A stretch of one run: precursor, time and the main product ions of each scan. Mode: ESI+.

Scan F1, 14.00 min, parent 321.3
SMALL (0-10%): [69.2, 111.2, 135.2, 149.2, 163.2]
MEDIUM (10-30%): [83.2, 95.2, 97.2, 109.2, 303.3]
LARGE (30-100%): [321.3]

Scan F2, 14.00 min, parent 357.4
MEDIUM (10-30%): [69.2, 71.2, 85.2, 93.2, 107.2, 109.2, 111.2, 125.2, 139.2, 153.2, 163.2, 167.2, 171.2, 177.2, 181.2, 195.2, 199.2, 209.2, 223.2]
LARGE (30-100%): [81.2, 83.2, 95.2, 97.2, 121.2, 135.2, 149.2, 303.3, 321.3]

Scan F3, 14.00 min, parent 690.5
SMALL (0-10%): [69.2, 85.2, 111.2, 121.2, 125.2, 135.2, 137.2, 151.2, 237.3, 251.3, 268.3, 282.3, 299.3, 313.3]
MEDIUM (10-30%): [81.2, 83.2, 95.2, 97.2, 109.2, 123.2]
LARGE (30-100%): [549.5, 690.5]

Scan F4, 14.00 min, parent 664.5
SMALL (0-10%): [97.2, 123.2, 137.2, 225.3, 254.3, 268.3, 299.3]
MEDIUM (10-30%): [81.2, 95.2, 109.2, 664.5]
LARGE (30-100%): [523.5]

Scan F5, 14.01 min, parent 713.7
SMALL (0-10%): [71.2, 83.2, 85.2, 95.2, 97.2, 109.2, 111.2, 121.2, 125.2, 135.2, 139.2, 149.2, 153.2, 163.2, 167.2, 177.2, 181.2, 185.2, 195.2, 199.2, 209.2, 223.2, 241.2, 255.3]
MEDIUM (10-30%): [303.3, 321.3, 357.4]
LARGE (30-100%): [339.3]

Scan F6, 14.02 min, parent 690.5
SMALL (0-10%): [69.2, 83.2, 85.2, 111.2, 121.2, 123.2, 135.2, 137.2, 149.2, 237.3, 251.3, 268.3, 282.3, 299.3, 313.3]
MEDIUM (10-30%): [81.2, 95.2, 97.2, 109.2]
LARGE (30-100%): [549.5, 690.5]

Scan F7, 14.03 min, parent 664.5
SMALL (0-10%): [97.2, 111.2, 137.2, 151.2, 225.3, 254.3, 268.3, 299.3]
MEDIUM (10-30%): [81.2, 95.2, 109.2, 123.2, 664.5]
LARGE (30-100%): [523.5]

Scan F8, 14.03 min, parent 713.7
SMALL (0-10%): [71.2, 95.2, 109.2, 135.2, 149.2, 164.1, 199.2]
MEDIUM (10-30%): [121.0, 321.3]
LARGE (30-100%): [339.3]

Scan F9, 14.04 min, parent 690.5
SMALL (0-10%): [69.2, 85.2, 111.2, 121.2, 123.2, 135.2, 137.2, 151.2, 237.3, 251.3, 268.3, 282.3, 299.3, 313.3]
MEDIUM (10-30%): [81.2, 83.2, 95.2, 97.2, 109.2]
LARGE (30-100%): [549.5, 690.5]

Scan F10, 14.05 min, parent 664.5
SMALL (0-10%): [85.2, 97.2, 111.2, 123.2, 137.2, 225.3, 254.3, 299.3]
MEDIUM (10-30%): [81.2, 95.2, 109.2, 664.5]
LARGE (30-100%): [523.5]

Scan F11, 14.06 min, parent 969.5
SMALL (0-10%): [263.2, 889.5]
MEDIUM (10-30%): [925.5]
LARGE (30-100%): [907.5, 969.5]

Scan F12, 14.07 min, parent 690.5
SMALL (0-10%): [69.2, 71.2, 85.2, 121.2, 125.2, 135.2, 137.2, 149.2, 151.2, 163.2, 219.2, 237.3, 251.3, 268.3, 282.3, 299.3, 311.3, 313.3, 325.3]
MEDIUM (10-30%): [81.2, 83.2, 97.2, 109.2, 111.2, 123.2]
LARGE (30-100%): [95.2, 549.5, 690.5]

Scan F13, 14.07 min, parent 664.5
SMALL (0-10%): [81.2, 97.2, 111.2, 123.2, 137.2, 225.3, 254.3, 268.3, 299.3]
MEDIUM (10-30%): [95.2, 109.2, 664.5]
LARGE (30-100%): [523.5]

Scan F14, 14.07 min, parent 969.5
SMALL (0-10%): [889.5, 951.5]
MEDIUM (10-30%): [925.5]
LARGE (30-100%): [907.5, 969.5]

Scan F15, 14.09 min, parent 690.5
SMALL (0-10%): [71.2, 85.2, 111.2, 121.2, 135.2, 137.2, 151.2, 219.2, 237.3, 251.3, 268.3, 282.3, 294.3, 299.3, 325.3]
MEDIUM (10-30%): [81.2, 83.2, 95.2, 97.2, 109.2, 123.2]
LARGE (30-100%): [549.5, 690.5]

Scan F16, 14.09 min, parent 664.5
SMALL (0-10%): [97.2, 111.2, 123.2, 137.2, 225.3, 268.3, 299.3]
MEDIUM (10-30%): [81.2, 85.2, 95.2, 109.2, 664.5]
LARGE (30-100%): [523.5]

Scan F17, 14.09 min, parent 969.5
SMALL (0-10%): [779.5, 889.5, 951.5]
MEDIUM (10-30%): [925.5]
LARGE (30-100%): [907.5, 969.5]

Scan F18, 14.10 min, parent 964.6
SMALL (0-10%): [71.1, 97.1, 123.1, 193.2, 203.2, 235.2, 301.2, 333.2, 375.2, 593.4]
MEDIUM (10-30%): [129.2, 137.1, 179.2]
LARGE (30-100%): [263.2, 331.2, 902.6, 907.5, 964.6]

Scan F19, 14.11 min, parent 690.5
SMALL (0-10%): [69.2, 85.2, 121.2, 125.2, 135.2, 137.2, 149.2, 151.2, 207.3, 237.3, 251.3, 268.3, 282.3, 299.3, 325.3]
MEDIUM (10-30%): [81.2, 83.2, 95.2, 97.2, 109.2, 111.2, 123.2]
LARGE (30-100%): [549.5, 690.5]

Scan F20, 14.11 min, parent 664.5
SMALL (0-10%): [81.2, 97.2, 111.2, 137.2, 225.3, 254.3, 268.3, 282.3, 299.3]
MEDIUM (10-30%): [95.2, 109.2, 123.2, 664.5]
LARGE (30-100%): [523.5]

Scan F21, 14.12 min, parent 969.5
SMALL (0-10%): [263.2, 779.5, 889.5, 951.5]
MEDIUM (10-30%): [925.5]
LARGE (30-100%): [907.5, 969.5]

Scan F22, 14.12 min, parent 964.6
SMALL (0-10%): [71.1, 97.1, 109.1, 123.1, 155.1, 195.2, 313.2, 375.2, 593.4]
MEDIUM (10-30%): [129.2, 137.1, 139.1, 179.2]
LARGE (30-100%): [263.2, 331.2, 902.6, 907.5, 964.6]

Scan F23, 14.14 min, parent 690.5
SMALL (0-10%): [71.2, 85.2, 121.2, 125.2, 135.2, 137.2, 149.2, 151.2, 163.2, 237.3, 251.3, 268.3, 282.3, 299.3, 325.3]
MEDIUM (10-30%): [81.2, 83.2, 95.2, 97.2, 109.2, 111.2, 123.2]
LARGE (30-100%): [549.5, 690.5]

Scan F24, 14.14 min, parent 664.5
SMALL (0-10%): [97.2, 111.2, 123.2, 137.2, 225.3, 254.3, 299.3]
MEDIUM (10-30%): [81.2, 95.2, 109.2, 664.5]
LARGE (30-100%): [523.5]

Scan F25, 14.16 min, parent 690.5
SMALL (0-10%): [69.2, 85.2, 111.2, 121.2, 125.2, 135.2, 137.2, 149.2, 151.2, 163.2, 237.3, 251.3, 268.3, 282.3, 299.3, 313.3, 325.3]
MEDIUM (10-30%): [81.2, 83.2, 97.2, 109.2, 123.2]
LARGE (30-100%): [95.2, 549.5, 690.5]

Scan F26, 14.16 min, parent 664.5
SMALL (0-10%): [97.2, 123.2, 125.2, 137.2, 225.3, 268.3, 299.3]
MEDIUM (10-30%): [81.2, 85.2, 95.2, 109.2, 664.5]
LARGE (30-100%): [523.5]

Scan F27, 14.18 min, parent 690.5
SMALL (0-10%): [69.2, 85.2, 111.2, 121.2, 125.2, 135.2, 137.2, 149.2, 151.2, 163.2, 237.3, 251.3, 268.3, 282.3, 299.3, 325.3]
MEDIUM (10-30%): [81.2, 83.2, 95.2, 97.2, 109.2, 123.2]
LARGE (30-100%): [549.5, 690.5]

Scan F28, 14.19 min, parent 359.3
SMALL (0-10%): [111.2, 151.2]
MEDIUM (10-30%): [81.2, 97.2, 109.2, 123.2, 137.2, 285.3]
LARGE (30-100%): [95.2, 267.3, 341.3]

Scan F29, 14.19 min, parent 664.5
SMALL (0-10%): [81.2, 97.2, 111.2, 137.2, 151.2, 225.3, 254.3, 268.3, 299.3]
MEDIUM (10-30%): [95.2, 109.2, 123.2, 664.5]
LARGE (30-100%): [523.5]

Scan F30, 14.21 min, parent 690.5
SMALL (0-10%): [69.2, 71.2, 85.2, 107.2, 111.2, 121.2, 125.2, 135.2, 137.2, 149.2, 151.2, 207.3, 233.3, 237.3, 251.3, 268.3, 282.3, 294.3, 299.3, 325.3]
MEDIUM (10-30%): [81.2, 83.2, 95.2, 97.2, 109.2, 123.2]
LARGE (30-100%): [549.5, 690.5]

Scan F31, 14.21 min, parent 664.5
SMALL (0-10%): [83.2, 97.2, 137.2, 151.2, 225.3, 268.3, 299.3]
MEDIUM (10-30%): [81.2, 95.2, 109.2, 123.2, 664.5]
LARGE (30-100%): [523.5]

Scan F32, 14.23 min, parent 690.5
SMALL (0-10%): [71.2, 85.2, 111.2, 121.2, 125.2, 135.2, 137.2, 151.2, 163.2, 237.3, 251.3, 268.3, 282.3, 299.3, 325.3]
MEDIUM (10-30%): [81.2, 83.2, 95.2, 97.2, 109.2, 123.2]
LARGE (30-100%): [549.5, 690.5]

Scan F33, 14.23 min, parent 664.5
SMALL (0-10%): [123.2, 137.2, 225.3, 254.3, 299.3]
MEDIUM (10-30%): [81.2, 95.2, 97.2, 109.2, 664.5]
LARGE (30-100%): [523.5]

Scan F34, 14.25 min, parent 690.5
SMALL (0-10%): [69.2, 71.2, 85.2, 111.2, 121.2, 135.2, 137.2, 149.2, 151.2, 163.2, 207.3, 233.3, 237.3, 251.3, 282.3, 299.3, 325.3]
MEDIUM (10-30%): [81.2, 83.2, 95.2, 97.2, 109.2, 123.2, 268.3, 690.5]
LARGE (30-100%): [549.5]

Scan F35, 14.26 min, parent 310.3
SMALL (0-10%): [69.2, 95.2, 111.2, 121.2]
MEDIUM (10-30%): [83.2, 97.2, 293.3]
LARGE (30-100%): [310.3]

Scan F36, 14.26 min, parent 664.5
SMALL (0-10%): [137.2, 268.3, 299.3]
MEDIUM (10-30%): [81.2, 95.2, 109.2, 123.2, 664.5]
LARGE (30-100%): [523.5]

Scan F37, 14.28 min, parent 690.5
SMALL (0-10%): [69.2, 85.2, 121.2, 125.2, 135.2, 137.2, 149.2, 151.2, 233.3, 237.3, 251.3, 282.3, 299.3, 325.3]
MEDIUM (10-30%): [81.2, 83.2, 95.2, 97.2, 109.2, 111.2, 123.2, 268.3]
LARGE (30-100%): [549.5, 690.5]

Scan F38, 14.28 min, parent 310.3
SMALL (0-10%): [95.2, 107.2, 114.2, 135.2, 149.2]
MEDIUM (10-30%): [83.2, 97.2, 275.3, 293.3]
LARGE (30-100%): [310.3]

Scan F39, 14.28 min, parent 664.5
SMALL (0-10%): [97.2, 123.2, 137.2, 254.3]
MEDIUM (10-30%): [81.2, 95.2, 109.2, 664.5]
LARGE (30-100%): [523.5]

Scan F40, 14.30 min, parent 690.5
SMALL (0-10%): [69.2, 71.2, 85.2, 111.2, 121.2, 125.2, 135.2, 137.2, 149.2, 151.2, 163.2, 207.3, 233.3, 237.3, 251.3, 282.3, 299.3, 325.3]
MEDIUM (10-30%): [81.2, 83.2, 97.2, 109.2, 123.2, 268.3]
LARGE (30-100%): [95.2, 549.5, 690.5]

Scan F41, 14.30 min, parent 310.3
SMALL (0-10%): [69.2, 111.2, 121.2, 135.2, 149.2, 170.2]
MEDIUM (10-30%): [83.2, 97.2, 275.3, 293.3]
LARGE (30-100%): [310.3]

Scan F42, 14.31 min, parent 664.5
SMALL (0-10%): [81.2, 97.2, 123.2, 137.2, 225.3, 268.3]
MEDIUM (10-30%): [95.2, 109.2, 664.5]
LARGE (30-100%): [523.5]

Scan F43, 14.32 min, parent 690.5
SMALL (0-10%): [69.2, 71.2, 85.2, 111.2, 121.2, 125.2, 135.2, 137.2, 151.2, 163.2, 207.3, 233.3, 251.3, 268.3, 282.3, 299.3, 325.3]
MEDIUM (10-30%): [81.2, 83.2, 95.2, 97.2, 109.2, 123.2, 690.5]
LARGE (30-100%): [549.5]

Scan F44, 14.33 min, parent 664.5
SMALL (0-10%): [81.2, 85.2, 97.2, 123.2, 137.2, 254.3, 299.3]
MEDIUM (10-30%): [95.2, 109.2, 664.5]
LARGE (30-100%): [523.5]

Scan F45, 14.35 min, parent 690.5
SMALL (0-10%): [69.2, 83.2, 85.2, 111.2, 121.2, 123.2, 135.2, 137.2, 151.2, 233.3, 268.3, 282.3, 294.3, 299.3, 325.3]
MEDIUM (10-30%): [81.2, 95.2, 97.2, 109.2, 690.5]
LARGE (30-100%): [549.5]

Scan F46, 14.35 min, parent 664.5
SMALL (0-10%): [81.2, 123.2, 137.2, 254.3]
MEDIUM (10-30%): [85.2, 95.2, 109.2, 664.5]
LARGE (30-100%): [523.5]

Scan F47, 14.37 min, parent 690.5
SMALL (0-10%): [69.2, 71.2, 85.2, 111.2, 121.2, 125.2, 135.2, 137.2, 149.2, 151.2, 207.3, 233.3, 237.3, 251.3, 268.3, 282.3, 299.3, 325.3]
MEDIUM (10-30%): [81.2, 83.2, 95.2, 97.2, 109.2, 123.2, 690.5]
LARGE (30-100%): [549.5]

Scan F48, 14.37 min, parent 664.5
SMALL (0-10%): [85.2, 123.2, 137.2, 254.3, 299.3]
MEDIUM (10-30%): [81.2, 95.2, 109.2, 664.4]
LARGE (30-100%): [523.5]

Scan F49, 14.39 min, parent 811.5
SMALL (0-10%): [81.2, 123.2, 137.2]
MEDIUM (10-30%): [95.2, 109.2]
LARGE (30-100%): [551.5]

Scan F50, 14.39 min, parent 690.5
SMALL (0-10%): [69.2, 71.2, 85.2, 111.2, 121.2, 125.2, 135.2, 137.2, 149.2, 151.2, 233.3, 237.3, 251.3, 282.3, 294.3, 299.3, 325.3]
MEDIUM (10-30%): [81.2, 83.2, 95.2, 97.2, 109.2, 123.2, 268.3, 690.5]
LARGE (30-100%): [549.5]

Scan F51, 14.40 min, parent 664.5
SMALL (0-10%): [81.2, 85.2, 123.2, 137.2, 268.3, 299.3]
MEDIUM (10-30%): [95.2, 109.2]
LARGE (30-100%): [523.5, 664.4]

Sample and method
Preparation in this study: Culture filtrate by C18 SPE (20-100% acetonitrile steps) plus methanol extract of cell pellet, combined, dried; UHPLC-MS/MS positive mode on Bruker ImpactII Qq-TOF.
Run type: medium control
Strain: SCSIO 001680 (strain 63)
Method: positive mode LC-MS/MS
Medium: R5A
Material: culture supernatant and cell pellet extract
Time: 12 days
Study: Streptomyces sp. SCSIO 001680 associated with nudibranch
Repository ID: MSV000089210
